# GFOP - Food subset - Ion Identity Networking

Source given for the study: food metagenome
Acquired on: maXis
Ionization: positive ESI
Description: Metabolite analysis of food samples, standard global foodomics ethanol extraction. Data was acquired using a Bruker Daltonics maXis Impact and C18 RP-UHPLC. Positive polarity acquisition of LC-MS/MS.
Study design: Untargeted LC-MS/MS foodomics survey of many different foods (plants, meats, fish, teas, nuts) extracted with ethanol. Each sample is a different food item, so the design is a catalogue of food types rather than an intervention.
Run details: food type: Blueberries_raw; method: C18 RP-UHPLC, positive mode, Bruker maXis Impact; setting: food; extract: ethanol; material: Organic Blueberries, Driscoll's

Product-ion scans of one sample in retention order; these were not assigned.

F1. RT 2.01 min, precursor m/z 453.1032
mass, Abund
153.0188, 1.000
154.0221, 0.057
167.0313, 0.052
177.0565, 0.069
195.0271, 0.296
219.0274, 0.060
303.0512, 0.064
321.0587, 0.218
322.0634, 0.098

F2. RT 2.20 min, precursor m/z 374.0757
mass, Abund
117.0328, 0.080
135.0436, 0.230
145.0267, 0.128
163.0384, 1.000
164.0423, 0.116
203.0206, 0.053
231.0190, 0.059
255.0177, 0.077
267.0371, 0.056
273.0272, 0.201

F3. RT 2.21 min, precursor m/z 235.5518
mass, Abund
89.0394, 0.176
117.0335, 0.307
135.0450, 0.553
143.0001, 0.233
145.0266, 0.188
161.0123, 0.131
163.0390, 1.000
187.0288, 0.148
203.0235, 0.221
231.0169, 0.172

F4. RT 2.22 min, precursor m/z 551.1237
mass, Abund
145.0277, 0.067
163.0387, 1.000
164.0424, 0.109
249.0271, 0.051
273.0276, 0.048
374.0755, 0.045
393.0481, 0.048
405.0706, 0.041
411.0605, 0.139
429.0681, 0.159

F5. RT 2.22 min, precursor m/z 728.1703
mass, Abund
163.0387, 0.366
164.0414, 0.037
355.1027, 0.047
374.0767, 0.069
377.0844, 1.000
378.0876, 0.122
411.0597, 0.020
429.0725, 0.022
551.1240, 0.020
585.1161, 0.032

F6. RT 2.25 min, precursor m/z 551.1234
mass, Abund
135.0436, 0.061
145.0280, 0.056
163.0385, 1.000
164.0417, 0.101
273.0302, 0.057
393.0494, 0.057
405.0695, 0.062
411.0613, 0.147
429.0727, 0.184
447.0809, 0.052

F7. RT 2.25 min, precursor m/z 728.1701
mass, Abund
163.0386, 0.301
164.0420, 0.038
215.0520, 0.020
355.1012, 0.033
359.0736, 0.026
374.0739, 0.074
377.0843, 1.000
378.0876, 0.117
551.1198, 0.024
585.1125, 0.030

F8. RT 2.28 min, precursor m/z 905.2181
mass, Abund
163.0379, 1.000
164.0395, 0.086
374.0726, 0.667
551.1244, 0.634
551.6259, 0.277
552.1226, 0.181
585.1109, 0.126
603.1209, 0.078
747.1434, 0.246
748.1446, 0.110

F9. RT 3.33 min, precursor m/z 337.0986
mass, Abund
117.0318, 0.076
135.0446, 0.245
145.0264, 0.188
163.0387, 1.000
164.0419, 0.059
331.0870, 0.046
335.1543, 0.070
337.1002, 0.077

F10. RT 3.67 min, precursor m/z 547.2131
mass, Abund
181.0462, 0.024
301.0690, 0.050
385.1601, 0.099
387.0664, 0.101
389.1456, 0.021
487.2147, 0.029
503.1830, 0.049
545.2040, 0.036
547.2132, 1.000

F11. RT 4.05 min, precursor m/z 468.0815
mass, Abund
153.0192, 0.045
303.0530, 0.240
304.0531, 0.039
325.0307, 0.122
333.0604, 1.000
334.0654, 0.307
335.0632, 0.044
377.0168, 0.165
378.0309, 0.049
395.0259, 0.224

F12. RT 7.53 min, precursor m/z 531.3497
mass, Abund
529.3171, 0.133
531.3507, 1.000

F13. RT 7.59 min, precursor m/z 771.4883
mass, Abund
771.4869, 1.000

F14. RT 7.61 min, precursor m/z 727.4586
mass, Abund
133.0846, 0.034
603.5319, 0.031
727.4583, 1.000

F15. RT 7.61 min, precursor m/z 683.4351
mass, Abund
683.3303, 0.035
683.4343, 1.000

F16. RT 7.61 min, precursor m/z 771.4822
mass, Abund
771.3362, 0.043
771.3893, 0.059
771.4868, 1.000

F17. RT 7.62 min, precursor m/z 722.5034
mass, Abund
133.0829, 0.932
247.2074, 0.988
291.2314, 1.000
705.4866, 0.472
722.5081, 0.603

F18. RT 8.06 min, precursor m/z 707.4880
mass, Abund
247.2057, 0.063
707.4919, 1.000

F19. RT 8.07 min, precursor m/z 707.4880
mass, Abund
291.2257, 0.043
707.4910, 1.000

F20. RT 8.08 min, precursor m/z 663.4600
mass, Abund
247.2056, 0.033
622.0258, 0.104
663.4642, 1.000

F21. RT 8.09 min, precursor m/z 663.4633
mass, Abund
622.0247, 0.086
663.4646, 1.000

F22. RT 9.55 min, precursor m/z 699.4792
mass, Abund
161.1318, 0.047
263.2396, 0.089
313.2687, 0.080
573.4817, 0.047
575.5040, 0.773
576.5088, 0.181
577.5118, 0.168
598.4926, 0.080
599.4982, 0.089
699.4739, 1.000

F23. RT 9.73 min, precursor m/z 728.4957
mass, Abund
148.9977, 0.090
263.2385, 0.179
599.4992, 0.158
600.5026, 0.130
601.5201, 0.158
603.5356, 0.679
604.5386, 0.204
605.5475, 0.080
725.5170, 0.063
728.4974, 1.000

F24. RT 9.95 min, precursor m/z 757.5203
mass, Abund
183.0431, 0.062
184.0730, 0.657
185.0759, 0.036
369.3349, 0.041
457.2290, 0.052
575.5002, 0.042
631.5651, 0.202
632.5726, 0.097
755.4620, 0.074
757.5166, 1.000

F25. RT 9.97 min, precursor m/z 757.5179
mass, Abund
184.0733, 0.824
337.2767, 0.073
457.2376, 0.066
575.4998, 0.105
629.5501, 0.065
631.5635, 0.323
632.5673, 0.171
633.5757, 0.051
755.4504, 0.098
757.5175, 1.000

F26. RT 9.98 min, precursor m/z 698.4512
mass, Abund
263.2373, 0.097
313.2726, 0.092
337.2721, 0.059
573.4849, 0.088
575.5039, 0.902
576.5067, 0.291
577.5155, 0.067
597.4904, 0.103
599.5017, 0.141
698.4500, 1.000

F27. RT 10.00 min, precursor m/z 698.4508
mass, Abund
239.2381, 0.099
263.2345, 0.084
337.2715, 0.108
575.5026, 0.880
576.5059, 0.249
577.5179, 0.110
597.4873, 0.124
599.5092, 0.093
675.4445, 0.084
698.4521, 1.000

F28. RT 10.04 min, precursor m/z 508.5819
mass, Abund
507.3323, 0.057
508.4734, 0.051
508.5851, 1.000

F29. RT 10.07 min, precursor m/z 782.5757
mass, Abund
148.9968, 0.083
184.0728, 1.000
631.5673, 0.038
653.5566, 0.042
657.5880, 0.067
658.5801, 0.038
659.5964, 0.078
779.5521, 0.108
780.5571, 0.075
782.5682, 0.167

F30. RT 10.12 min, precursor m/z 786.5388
mass, Abund
184.0723, 0.602
185.0736, 0.062
599.5012, 0.035
603.5432, 0.064
657.5816, 0.082
658.5919, 0.068
659.5972, 0.129
660.6040, 0.036
783.5688, 0.048
786.5386, 1.000

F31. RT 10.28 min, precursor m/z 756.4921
mass, Abund
148.9967, 0.089
183.0401, 0.116
184.0717, 0.378
337.2803, 0.072
575.5005, 0.104
629.5508, 0.139
630.5626, 0.068
631.5674, 0.590
632.5669, 0.157
756.4926, 1.000

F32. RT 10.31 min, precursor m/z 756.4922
mass, Abund
184.0727, 0.225
263.2356, 0.040
337.1629, 0.049
369.3350, 0.047
575.5025, 0.100
629.5529, 0.054
631.5669, 0.327
632.5632, 0.155
753.5391, 0.056
756.4919, 1.000

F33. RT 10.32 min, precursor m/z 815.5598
mass, Abund
184.0721, 0.130
337.0994, 0.122
447.2996, 0.023
575.5059, 0.026
621.4188, 0.032
631.5674, 0.151
632.5684, 0.029
673.6207, 0.158
674.6162, 0.080
815.5615, 1.000

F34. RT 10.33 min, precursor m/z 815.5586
mass, Abund
184.0734, 0.108
337.1039, 0.042
505.3337, 0.025
563.3865, 0.030
575.5086, 0.021
631.5656, 0.070
632.5658, 0.037
673.6126, 0.138
674.6129, 0.049
815.5618, 1.000

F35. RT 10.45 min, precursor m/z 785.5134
mass, Abund
183.0424, 0.050
184.0729, 0.360
599.5008, 0.045
657.5789, 0.057
658.5837, 0.053
659.5934, 0.108
660.6064, 0.074
763.0015, 0.048
763.5101, 0.025
785.5122, 1.000

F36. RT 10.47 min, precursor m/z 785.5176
mass, Abund
184.0727, 0.242
417.2436, 0.025
599.5018, 0.037
657.5809, 0.091
658.5836, 0.028
659.5970, 0.048
660.6017, 0.024
762.5035, 0.023
763.0121, 0.026
785.5154, 1.000

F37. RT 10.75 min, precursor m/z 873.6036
mass, Abund
117.0892, 0.027
175.1358, 0.018
679.4519, 0.021
873.6008, 1.000

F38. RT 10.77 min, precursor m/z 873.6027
mass, Abund
117.0906, 0.023
175.1314, 0.020
389.2464, 0.025
447.2952, 0.024
505.3279, 0.020
621.4117, 0.018
795.5442, 0.029
871.4379, 0.017
873.6006, 1.000

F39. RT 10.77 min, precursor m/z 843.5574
mass, Abund
184.0760, 0.049
417.2393, 0.025
475.2860, 0.028
591.3641, 0.039
659.5957, 0.042
707.4553, 0.022
765.4987, 0.020
843.5557, 1.000

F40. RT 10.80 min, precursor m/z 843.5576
mass, Abund
87.0428, 0.024
157.1194, 0.025
184.0670, 0.034
475.2853, 0.033
533.3320, 0.038
591.3658, 0.031
659.6013, 0.025
707.4523, 0.018
821.0476, 0.022
843.5549, 1.000

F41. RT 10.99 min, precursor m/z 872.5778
mass, Abund
200.1173, 0.031
475.2903, 0.049
533.3381, 0.026
591.3746, 0.028
649.4148, 0.027
707.4539, 0.026
708.4732, 0.019
765.5023, 0.020
849.5695, 0.035
872.5748, 1.000

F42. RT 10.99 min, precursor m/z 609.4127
mass, Abund
310.3137, 0.052
389.2455, 0.066
607.5286, 0.049
609.4095, 1.000

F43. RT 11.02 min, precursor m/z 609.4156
mass, Abund
157.0972, 0.043
310.3106, 0.048
327.3375, 0.075
389.2502, 0.043
609.4156, 1.000

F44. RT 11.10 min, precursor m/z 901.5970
mass, Abund
417.2447, 0.035
533.3258, 0.036
591.3546, 0.026
649.4191, 0.032
707.4592, 0.043
765.4952, 0.026
823.5313, 0.026
899.1208, 0.050
899.6215, 0.032
901.5989, 1.000

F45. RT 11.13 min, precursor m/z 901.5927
mass, Abund
258.1658, 0.018
475.2938, 0.025
533.3315, 0.033
591.3564, 0.035
649.4144, 0.041
707.4570, 0.031
823.5314, 0.026
899.1127, 0.028
899.6218, 0.029
901.5959, 1.000

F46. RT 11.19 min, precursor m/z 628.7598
mass, Abund
409.2673, 0.041
625.3910, 0.037
626.3981, 0.047
628.7589, 1.000

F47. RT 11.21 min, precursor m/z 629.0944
mass, Abund
389.2491, 0.033
467.3067, 0.033
629.0934, 1.000

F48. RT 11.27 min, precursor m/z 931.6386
mass, Abund
157.1208, 0.029
175.1318, 0.024
186.1278, 0.025
233.1745, 0.026
649.4128, 0.038
707.4516, 0.031
931.6363, 1.000

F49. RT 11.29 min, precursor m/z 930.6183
mass, Abund
99.0782, 0.035
200.1204, 0.034
533.3226, 0.025
563.3727, 0.026
591.3688, 0.031
649.4125, 0.038
765.4965, 0.026
881.5762, 0.027
928.1379, 0.031
930.6188, 1.000

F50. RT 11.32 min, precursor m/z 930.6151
mass, Abund
475.2842, 0.030
533.3307, 0.037
591.3793, 0.041
649.4164, 0.027
707.4443, 0.025
765.4952, 0.048
823.5217, 0.019
928.1362, 0.023
930.6192, 1.000

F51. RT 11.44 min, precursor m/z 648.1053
mass, Abund
337.1011, 0.038
389.2440, 0.021
409.2672, 0.024
438.2913, 0.037
447.2983, 0.023
467.3124, 0.025
496.3344, 0.025
621.4203, 0.038
648.1055, 1.000

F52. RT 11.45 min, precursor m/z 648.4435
mass, Abund
117.0900, 0.020
337.1042, 0.034
389.2633, 0.021
496.3338, 0.031
632.0846, 0.017
648.4411, 1.000

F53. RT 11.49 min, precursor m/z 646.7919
mass, Abund
117.0919, 0.769
389.2511, 0.859
438.7891, 0.735
447.2856, 1.000
496.3334, 0.744
632.0840, 0.818
632.4177, 0.983

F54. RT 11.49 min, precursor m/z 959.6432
mass, Abund
200.1214, 0.060
649.4156, 0.055
737.5066, 0.040
957.6633, 0.052
959.6383, 1.000

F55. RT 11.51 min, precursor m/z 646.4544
mass, Abund
380.2450, 0.836
389.2464, 0.773
409.7699, 0.635
438.2834, 0.780
447.2858, 0.679
467.3137, 0.667
621.4097, 1.000
632.0935, 0.912
632.4261, 0.855
643.4564, 0.723

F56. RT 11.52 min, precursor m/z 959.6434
mass, Abund
87.0442, 0.041
417.2447, 0.030
533.3250, 0.044
621.4052, 0.028
649.4211, 0.023
708.4600, 0.026
957.1679, 0.033
957.6580, 0.026
959.6401, 1.000

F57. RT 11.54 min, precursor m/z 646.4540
mass, Abund
438.2899, 1.000
452.2832, 0.707
563.3806, 0.759
621.4111, 0.744
632.4107, 0.669

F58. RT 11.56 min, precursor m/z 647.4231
mass, Abund
337.1046, 0.262
475.2958, 0.064
632.0835, 0.101
647.4247, 1.000

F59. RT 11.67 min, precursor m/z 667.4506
mass, Abund
666.7732, 0.413
667.0310, 0.027
667.1070, 0.482
667.4502, 0.847
667.7859, 1.000

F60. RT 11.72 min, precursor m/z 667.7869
mass, Abund
186.1228, 0.017
283.2669, 0.014
409.7713, 0.016
438.2865, 0.016
597.3726, 0.015
651.4317, 0.033
651.7673, 0.021
652.1042, 0.019
665.5403, 0.016
667.7874, 1.000

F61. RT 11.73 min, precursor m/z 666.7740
mass, Abund
417.2435, 0.040
475.2907, 0.039
496.3251, 0.042
538.6016, 0.041
646.4183, 0.045
651.4401, 0.051
651.7713, 0.069
652.1048, 0.044
663.5179, 0.041
666.7706, 1.000

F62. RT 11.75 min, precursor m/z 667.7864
mass, Abund
447.3002, 0.014
475.2871, 0.011
496.3293, 0.011
563.3784, 0.015
622.4153, 0.012
647.4294, 0.011
651.4371, 0.015
651.7661, 0.016
652.1021, 0.012
667.7878, 1.000

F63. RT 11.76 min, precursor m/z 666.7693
mass, Abund
215.1442, 0.033
438.2868, 0.056
447.2907, 0.049
467.8210, 0.048
510.3300, 0.031
510.5623, 0.061
652.0995, 0.036
652.4276, 0.033
666.7708, 1.000

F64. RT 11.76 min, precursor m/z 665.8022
mass, Abund
115.9661, 0.363
389.2448, 0.768
409.7737, 0.377
467.8162, 0.521
563.3845, 0.442
591.3653, 0.381
651.4395, 1.000
651.7686, 0.781
663.4441, 0.400
663.5201, 0.451

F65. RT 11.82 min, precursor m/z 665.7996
mass, Abund
175.1338, 0.117
409.2625, 0.125
439.2077, 0.323
495.2688, 1.000
496.2692, 0.362
551.3276, 0.768
552.3300, 0.305
607.3918, 0.445
608.3943, 0.304
663.4548, 0.341

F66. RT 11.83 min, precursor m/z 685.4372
mass, Abund
685.4368, 1.000

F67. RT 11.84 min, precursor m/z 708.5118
mass, Abund
495.2678, 0.460
496.2694, 0.232
551.3279, 0.812
552.3284, 0.237
607.3903, 1.000
608.3954, 0.506
663.4564, 0.681
664.4559, 0.479
665.4602, 0.095
705.8018, 0.100

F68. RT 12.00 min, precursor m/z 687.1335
mass, Abund
409.2654, 0.022
417.2406, 0.024
575.5084, 0.026
670.7776, 0.034
671.1205, 0.039
671.4464, 0.065
685.4360, 0.293
687.1327, 1.000

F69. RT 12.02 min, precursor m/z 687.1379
mass, Abund
438.2869, 0.037
467.3138, 0.019
670.7690, 0.019
671.1202, 0.037
685.3110, 0.017
685.4378, 0.226
687.1333, 1.000

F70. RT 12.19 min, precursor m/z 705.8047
mass, Abund
134.9791, 0.080
577.5199, 0.051
597.4854, 0.077
690.4598, 0.051
690.8038, 0.065
705.7990, 1.000

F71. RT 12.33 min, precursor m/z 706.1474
mass, Abund
134.9809, 0.061
597.4861, 0.055
706.1458, 1.000

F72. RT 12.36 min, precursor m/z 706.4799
mass, Abund
134.9841, 0.036
496.3294, 0.036
575.4974, 0.033
597.4927, 0.042
679.4595, 0.026
690.1238, 0.025
706.4805, 1.000

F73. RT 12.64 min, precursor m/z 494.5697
mass, Abund
491.2967, 0.088
492.3090, 0.050
494.5662, 1.000

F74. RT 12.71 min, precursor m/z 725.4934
mass, Abund
148.9962, 0.273
575.5080, 0.079
597.4821, 0.151
599.4714, 0.043
599.5046, 0.058
685.4423, 0.093
686.4211, 0.038
722.4825, 0.043
723.4987, 0.166
725.4972, 1.000

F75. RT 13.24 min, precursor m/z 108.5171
mass, Abund
57.9367, 0.596
72.9409, 0.214
88.0036, 0.249
90.9482, 0.219
97.0100, 0.396
99.9469, 0.743
101.9486, 0.534
106.0139, 1.000
